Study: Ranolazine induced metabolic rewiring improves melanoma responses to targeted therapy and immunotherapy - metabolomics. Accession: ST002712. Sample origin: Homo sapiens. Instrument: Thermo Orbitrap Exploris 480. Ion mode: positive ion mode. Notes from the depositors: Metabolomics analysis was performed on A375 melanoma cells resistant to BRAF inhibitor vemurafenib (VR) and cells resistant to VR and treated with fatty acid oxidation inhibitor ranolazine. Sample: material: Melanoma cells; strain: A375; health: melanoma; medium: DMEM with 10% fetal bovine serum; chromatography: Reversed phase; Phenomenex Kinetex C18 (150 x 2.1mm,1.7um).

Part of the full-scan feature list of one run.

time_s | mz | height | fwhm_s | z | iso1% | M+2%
2 | 318.887 | 1.8e5 | 4 | - | - | -
2 | 100.932 | 1.3e5 | 2 | - | - | -
2 | 158.972 | 9.8e4 | 4 | - | - | -
2 | 213.946 | 9.4e4 | 3 | - | - | -
2 | 224.465 | 9.3e4 | 2 | - | - | -
2 | 277.860 | 8.6e4 | 5 | - | - | -
2 | 153.993 | 8.5e4 | 3 | - | - | -
2 | 78.500 | 7.7e4 | 5 | - | - | -
2 | 140.981 | 7.7e4 | 4 | - | - | -
2 | 270.887 | 6.6e4 | 1 | - | - | -
2 | 167.999 | 4.1e5 | 6 | - | - | -
2 | 178.991 | 1.4e5 | 8 | - | - | -
2 | 86.006 | 1.4e5 | 2 | - | - | -
2 | 210.468 | 8.1e4 | 3 | - | - | -
2 | 173.001 | 6.4e4 | 4 | - | - | -
2 | 163.984 | 6.2e4 | 2 | - | - | -
3 | 119.029 | 2.2e5 | 4 | - | - | -
3 | 295.871 | 7.6e4 | 5 | - | - | -
3 | 117.028 | 5.5e4 | 2 | - | - | -
3 | 251.929 | 5.1e4 | 2 | - | - | -
3 | 235.960 | 4.8e4 | 3 | - | - | -
3 | 223.988 | 5.1e5 | 12 | - | - | -
3 | 106.022 | 7.5e4 | 4 | - | - | -
3 | 170.488 | 7.1e4 | 6 | - | - | -
3 | 127.972 | 7.0e4 | 6 | - | - | -
3 | 214.180 | 5.9e4 | 35 | - | - | -
3 | 85.065 | 5.4e4 | 2 | - | - | -
3 | 200.972 | 3.4e5 | 18 | - | - | -
3 | 181.996 | 7.3e4 | 4 | - | - | -
3 | 109.524 | 7.3e4 | 5 | - | - | -
3 | 119.014 | 7.5e4 | 4 | - | - | -
3 | 111.039 | 6.8e4 | 1 | - | - | -
3 | 87.506 | 6.5e4 | 3 | - | - | -
3 | 125.060 | 4.5e4 | 31 | - | - | -
4 | 125.964 | 1.1e5 | 5 | - | - | -
4 | 403.215 | 5.4e4 | 34 | - | - | -
4 | 69.045 | 4.4e4 | 3 | - | - | -
4 | 204.087 | 6.7e4 | 2 | - | - | -
4 | 224.988 | 5.5e4 | 12 | - | - | -
4 | 270.243 | 4.7e4 | 33 | - | - | -
4 | 201.149 | 5.5e4 | 33 | - | - | -
4 | 123.964 | 5.0e4 | 4 | - | - | -
4 | 142.956 | 4.2e4 | 2 | - | - | -
4 | 98.016 | 9.8e4 | 3 | - | - | -
4 | 72.044 | 5.5e4 | 5 | - | - | -
4 | 141.983 | 5.1e4 | 4 | - | - | -
4 | 243.159 | 4.7e4 | 33 | - | - | -
5 | 172.956 | 6.4e5 | 11 | - | - | -
5 | 102.092 | 5.8e4 | 34 | - | - | -
5 | 97.534 | 5.4e4 | 2 | - | - | -
5 | 149.953 | 4.3e4 | 2 | - | - | -
5 | 87.505 | 5.9e4 | 3 | - | - | -
5 | 83.517 | 5.4e4 | 15 | - | - | -
5 | 174.957 | 5.1e4 | 15 | - | - | -
5 | 172.152 | 4.6e4 | 33 | - | - | -
5 | 137.964 | 4.1e4 | 3 | - | - | -
5 | 181.996 | 8.2e4 | 5 | - | - | -
5 | 114.022 | 4.9e4 | 2 | - | - | -
5 | 88.023 | 4.4e4 | 6 | - | - | -
6 | 112.520 | 6.4e4 | 1 | - | - | -
6 | 171.101 | 6.0e4 | 3 | - | - | -
6 | 219.174 | 5.9e4 | 19 | - | - | -
6 | 146.081 | 5.4e4 | 31 | - | - | -
6 | 170.961 | 5.2e4 | 5 | - | - | -
6 | 158.081 | 5.0e4 | 33 | - | - | -
6 | 137.096 | 4.4e4 | 1 | - | - | -
6 | 120.526 | 4.3e4 | 6 | - | - | -
6 | 435.295 | 4.2e4 | 4 | - | - | -
6 | 110.023 | 4.2e4 | 3 | - | - | -
6 | 403.248 | 6.2e4 | 9 | - | - | -
6 | 112.519 | 5.4e4 | 1 | - | - | -
6 | 457.171 | 4.7e4 | 3 | - | - | -
6 | 111.081 | 4.7e4 | 29 | - | - | -
6 | 127.112 | 4.6e4 | 30 | - | - | -
6 | 209.154 | 4.3e4 | 32 | - | - | -
7 | 197.154 | 6.0e4 | 19 | - | - | -
7 | 195.138 | 4.1e4 | 5 | - | - | -
7 | 185.117 | 4.8e4 | 6 | - | - | -
7 | 178.086 | 4.1e4 | 5 | - | - | -
7 | 201.123 | 4.0e4 | 2 | - | - | -
8 | 171.102 | 5.6e4 | 3 | - | - | -
8 | 85.076 | 5.4e4 | 2 | - | - | -
9 | 406.241 | 4.2e4 | 31 | - | - | -
9 | 206.131 | 6.1e4 | 35 | - | - | -
9 | 102.553 | 4.7e4 | 2 | - | - | -
9 | 295.227 | 4.4e4 | 28 | - | - | -
9 | 198.149 | 4.2e4 | 31 | - | - | -
9 | 102.536 | 5.2e4 | 28 | - | - | -
10 | 186.076 | 4.4e4 | 31 | - | - | -
10 | 251.201 | 4.2e4 | 7 | - | - | -
10 | 283.227 | 5.3e4 | 32 | - | - | -
10 | 151.096 | 5.1e4 | 30 | - | - | -
10 | 163.133 | 4.7e4 | 31 | - | - | -
10 | 171.101 | 6.0e4 | 2 | - | - | -
10 | 190.993 | 5.1e4 | 28 | - | - | -
10 | 156.066 | 4.6e4 | 27 | - | - | -
10 | 179.064 | 4.4e4 | 25 | - | - | -
11 | 183.138 | 6.7e4 | 34 | - | - | -
11 | 101.012 | 4.8e4 | 5 | - | - | -
11 | 242.211 | 4.2e4 | 6 | - | - | -
